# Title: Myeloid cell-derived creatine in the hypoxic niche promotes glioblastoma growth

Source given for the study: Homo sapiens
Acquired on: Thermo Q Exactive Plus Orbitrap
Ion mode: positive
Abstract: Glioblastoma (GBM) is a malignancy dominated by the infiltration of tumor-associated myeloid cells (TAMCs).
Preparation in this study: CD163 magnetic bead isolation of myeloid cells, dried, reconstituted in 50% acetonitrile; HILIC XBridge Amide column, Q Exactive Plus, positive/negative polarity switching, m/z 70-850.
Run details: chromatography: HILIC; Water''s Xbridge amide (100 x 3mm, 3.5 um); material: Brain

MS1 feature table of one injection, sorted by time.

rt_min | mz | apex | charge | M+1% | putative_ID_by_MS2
6.06 | 195.149 | 2.8e7 | 1 | 12 |
6.06 | 74.060 | 1.8e7 | - | - |
6.06 | 268.144 | 7.1e6 | 1 | 17 |
6.06 | 132.102 | 5.4e6 | - | - |
6.06 | 165.139 | 2.7e6 | 1 | 10 |
6.09 | 141.102 | 2.8e7 | 1 | 8 |
6.09 | 79.990 | 5.2e6 | 1 | 3 |
6.16 | 74.060 | 2.5e7 | 1 | 3 |
6.19 | 134.081 | 5.1e6 | 1 | 6 |
6.19 | 231.170 | 2.6e6 | 1 | 13 |
6.22 | 273.160 | 1.6e7 | 1 | 16 |
6.25 | 183.113 | 7.0e6 | 1 | 9 |
6.32 | 213.106 | 1.1e7 | 1 | 10 |
6.38 | 225.123 | 1.0e7 | 1 | 10 |
6.42 | 181.133 | 4.0e7 | 1 | 11 |
6.42 | 245.128 | 1.4e7 | 1 | 14 |
6.42 | 132.102 | 6.7e6 | - | - | C6H14NO2+
6.42 | 90.055 | 2.7e6 | 1 | 4 |
6.48 | 137.046 | 2.9e6 | 1 | 6 | C5H5N4O+
6.51 | 152.022 | 2.0e7 | 1 | 4 |
6.51 | 181.028 | 3.2e6 | 1 | 7 |
6.55 | 172.119 | 5.3e7 | 1 | 6 |
6.55 | 225.160 | 1.0e7 | 1 | 11 |
6.55 | 136.048 | 6.2e6 | 1 | 4 |
6.58 | 213.123 | 1.2e7 | 1 | 11 |
6.61 | 114.066 | 1.7e8 | 1 | 5 |
6.61 | 227.125 | 1.2e8 | 1 | 8 |
6.61 | 377.145 | 1.1e7 | 1 | 18 |
6.61 | 132.102 | 6.9e6 | - | - | C6H14NO2+
6.61 | 162.076 | 3.6e6 | 1 | 7 |
6.61 | 90.055 | 3.3e6 | - | - |
6.64 | 289.154 | 2.5e6 | 1 | 15 |
6.68 | 304.212 | 7.1e6 | 1 | 16 |
6.68 | 166.072 | 2.8e6 | 1 | 5 |
6.71 | 231.113 | 4.5e6 | 1 | 14 |
6.71 | 298.114 | 3.3e6 | 1 | 14 |
6.74 | 146.118 | 5.0e6 | 1 | 8 |
6.74 | 238.107 | 3.8e6 | 1 | 12 |
6.74 | 186.185 | 3.3e6 | 1 | 10 |
6.74 | 160.097 | 2.8e6 | 1 | 7 |
6.77 | 178.107 | 9.8e6 | 1 | 8 | C7H16NO4+
6.77 | 167.118 | 7.8e6 | 1 | 9 |
6.94 | 717.060 | 2.6e6 | - | - |
6.97 | 713.066 | 5.9e6 | 1 | 7 |
6.97 | 711.068 | 4.9e6 | 1 | 7 |
6.97 | 709.071 | 2.6e6 | 1 | 9 |
7.04 | 116.071 | 2.9e7 | 1 | 6 | C5H10NO2+
7.04 | 181.133 | 1.6e7 | 1 | 10 |
7.04 | 204.123 | 6.1e6 | 1 | 7 |
7.04 | 141.999 | 3.5e6 | - | - |
7.07 | 134.081 | 7.5e7 | 1 | 6 |
7.07 | 302.196 | 7.1e6 | 1 | 16 |
7.07 | 100.112 | 4.5e6 | - | - |
7.07 | 203.139 | 3.8e6 | 1 | 12 |
7.07 | 241.118 | 3.8e6 | 1 | 11 |
7.07 | 194.118 | 2.9e6 | - | - |
7.10 | 167.118 | 7.8e7 | 1 | 10 |
7.10 | 132.102 | 2.1e7 | - | - | C6H14NO2+
7.10 | 247.166 | 6.6e6 | 1 | 15 |
7.10 | 153.090 | 5.1e6 | - | - |
7.10 | 233.150 | 3.9e6 | 1 | 9 |
7.10 | 117.113 | 3.8e6 | - | - |
7.10 | 244.154 | 3.0e6 | 1 | 13 |
7.13 | 298.128 | 9.3e6 | 1 | 17 |
7.13 | 181.097 | 8.7e6 | 1 | 12 |
7.13 | 352.186 | 4.8e6 | 1 | 19 |
7.13 | 181.028 | 2.8e6 | 1 | 7 |
7.26 | 246.124 | 3.2e6 | - | - |
7.29 | 207.113 | 2.3e7 | 1 | 15 |
7.29 | 232.154 | 9.0e6 | - | - |
7.29 | 271.015 | 6.3e6 | - | - |
7.29 | 166.096 | 5.9e6 | - | - |
7.29 | 233.059 | 5.3e6 | - | - |
7.29 | 166.075 | 3.5e6 | - | - |
7.29 | 244.056 | 3.3e6 | - | - |
7.33 | 166.086 | 2.0e9 | 1 | 10 | C9H11NO2 [M+H]+
7.33 | 205.097 | 5.8e8 | 1 | 12 | Tryptophan, C11H12N2O2 [M+H]+
7.33 | 120.081 | 2.0e8 | 1 | 9 | C8H10N+
7.33 | 188.071 | 1.1e8 | 1 | 11 |
7.33 | 167.084 | 8.2e6 | - | - |
7.33 | 409.186 | 6.7e6 | 1 | 25 |
7.33 | 149.060 | 4.6e6 | - | - |
7.33 | 131.049 | 4.5e6 | - | - |
7.33 | 265.035 | 2.6e6 | - | - |
7.33 | 118.065 | 2.5e6 | - | - |
7.36 | 294.133 | 2.1e7 | 1 | 16 |
7.36 | 260.149 | 1.5e7 | 1 | 17 |
7.36 | 190.086 | 5.4e6 | - | - |
7.36 | 90.055 | 4.1e6 | - | - |
7.36 | 206.095 | 3.4e6 | - | - |
7.36 | 298.105 | 2.8e6 | - | - |
7.39 | 243.053 | 2.3e7 | - | - |
7.39 | 332.089 | 5.5e6 | 1 | 20 |
7.39 | 159.092 | 3.3e6 | - | - | C10H11N2+
7.39 | 130.065 | 3.2e6 | - | - |
7.39 | 146.060 | 3.1e6 | - | - |
7.39 | 205.105 | 3.0e6 | - | - |
7.39 | 144.081 | 2.6e6 | - | - |
7.42 | 132.096 | 1.6e7 | - | - |
7.42 | 298.116 | 4.5e6 | - | - |
7.42 | 260.160 | 4.1e6 | - | - |
7.42 | 185.092 | 3.9e6 | - | - |
7.42 | 441.120 | 3.5e6 | - | - |
7.46 | 86.096 | 1.4e8 | 1 | 6 |
7.46 | 231.134 | 4.0e6 | - | - |
7.46 | 203.139 | 3.6e6 | - | - |
7.49 | 132.106 | 1.6e7 | - | - |
7.52 | 132.102 | 3.3e9 | 1 | 0 | C6H14NO2+
7.52 | 133.105 | 2.2e8 | 1 | 3 |
7.52 | 258.074 | 1.1e8 | 1 | 10 |
7.52 | 220.118 | 7.9e7 | 1 | 10 | pantothenic acid, C9H17NO5 [M+H]+
7.52 | 264.144 | 1.6e7 | 1 | 12 |
7.52 | 276.180 | 1.2e7 | 1 | 16 |
7.52 | 230.138 | 7.1e6 | 1 | 13 |
7.52 | 278.171 | 6.7e6 | - | - |
7.52 | 254.102 | 3.5e6 | - | - |
7.55 | 242.100 | 4.8e7 | 1 | 11 |
7.55 | 173.128 | 4.8e7 | 1 | 8 | C8H17N2O2+
7.55 | 132.097 | 2.3e7 | - | - |
7.55 | 132.097 | 1.9e7 | - | - |
7.55 | 244.093 | 1.6e7 | 1 | 11 |
7.55 | 114.066 | 8.8e6 | - | - |
7.55 | 132.095 | 7.9e6 | - | - |
7.55 | 132.112 | 3.7e6 | - | - |
7.55 | 112.050 | 3.6e6 | - | - |
7.55 | 190.107 | 2.8e6 | - | - |
7.58 | 266.075 | 5.1e6 | - | - |
7.58 | 132.086 | 2.8e6 | - | - |
7.58 | 132.115 | 2.6e6 | - | - |
7.62 | 282.048 | 2.7e7 | 1 | 11 |
7.62 | 302.145 | 1.5e7 | 1 | 12 |
7.62 | 79.990 | 1.1e7 | - | - |
7.62 | 273.048 | 9.7e6 | 1 | 11 |
7.62 | 219.134 | 3.1e6 | - | - |
7.62 | 322.197 | 3.1e6 | - | - |
7.62 | 132.121 | 2.6e6 | - | - |
7.65 | 229.155 | 1.3e7 | - | - |
7.65 | 153.102 | 1.2e7 | - | - |
7.65 | 242.069 | 4.6e6 | - | - |
7.65 | 373.163 | 3.7e6 | 1 | 22 |
7.65 | 132.113 | 3.0e6 | - | - |
7.65 | 105.042 | 2.6e6 | - | - |
7.71 | 284.100 | 8.1e6 | 1 | 10 |
7.71 | 246.145 | 7.8e6 | 1 | 16 |
7.71 | 146.165 | 3.5e6 | - | - | spermidine, C7H19N3 [M+H]+
7.75 | 203.223 | 4.0e6 | - | - | Spermine, C10H26N4 [M+H]+
7.78 | 198.043 | 1.3e7 | - | - |
7.78 | 150.058 | 8.7e6 | - | - | Methionine, C5H11NO2S [M+H]+
7.78 | 329.137 | 8.7e6 | 1 | 15 |
7.78 | 235.999 | 3.9e6 | - | - |
7.81 | 132.108 | 1.4e7 | - | - |
7.81 | 189.123 | 8.4e6 | 1 | 8 |
7.88 | 221.092 | 2.9e6 | - | - |
7.91 | 218.139 | 5.0e7 | 1 | 10 | C10H20NO4+
7.91 | 260.053 | 1.0e7 | 1 | 10 |
7.91 | 216.170 | 6.6e6 | - | - |
7.91 | 133.099 | 6.3e6 | - | - |
7.91 | 64.016 | 3.3e6 | - | - |
7.94 | 246.133 | 1.5e7 | 1 | 11 |
7.94 | 150.051 | 5.4e6 | - | - |
7.94 | 257.053 | 5.1e6 | - | - |
7.94 | 219.097 | 2.7e6 | - | - |
7.97 | 250.128 | 1.5e7 | 1 | 8 |
7.97 | 294.133 | 5.3e6 | - | - |
7.97 | 228.098 | 4.4e6 | - | - |
7.97 | 201.087 | 3.1e6 | - | - |
8.00 | 133.032 | 9.2e7 | 1 | 5 |
8.00 | 158.117 | 4.1e7 | 1 | 8 |
8.00 | 186.087 | 1.5e7 | - | - |
8.00 | 151.058 | 7.8e6 | - | - |
8.00 | 224.043 | 4.5e6 | - | - |
8.00 | 205.118 | 3.8e6 | - | - |
8.00 | 215.139 | 3.6e6 | - | - |
8.00 | 199.108 | 3.1e6 | - | - |
8.04 | 150.058 | 1.2e9 | 1 | 0 | Methionine, C5H11NO2S [M+H]+
8.04 | 151.061 | 6.6e7 | 1 | 2 |
8.04 | 104.053 | 1.2e7 | - | - |
8.04 | 83.060 | 1.0e7 | 1 | 6 |
8.04 | 183.076 | 8.6e6 | - | - |
8.04 | 263.053 | 2.9e6 | - | - |
8.07 | 183.113 | 7.8e7 | 1 | 9 |
8.07 | 197.128 | 7.0e6 | - | - |
8.07 | 178.107 | 3.8e6 | - | - |
8.07 | 191.085 | 3.6e6 | - | - |
8.07 | 150.066 | 2.7e6 | - | - |
8.07 | 318.191 | 2.6e6 | 1 | 23 |
8.10 | 227.139 | 3.4e7 | 1 | 11 |
8.10 | 194.102 | 9.2e6 | 1 | 6 |
8.10 | 300.191 | 3.4e6 | - | - |
8.13 | 153.102 | 1.2e8 | 1 | 8 |
8.13 | 156.042 | 5.6e7 | 1 | 5 |
8.13 | 190.107 | 2.5e7 | 1 | 8 |
8.13 | 133.105 | 2.2e7 | - | - |
8.13 | 140.068 | 2.1e7 | 1 | 5 |
8.13 | 134.117 | 1.7e7 | - | - |
8.13 | 132.138 | 7.9e6 | - | - |
8.13 | 270.181 | 6.5e6 | - | - |
8.13 | 123.092 | 6.4e6 | - | - |
8.13 | 257.147 | 5.6e6 | 1 | 13 |
8.13 | 139.086 | 5.4e6 | - | - |
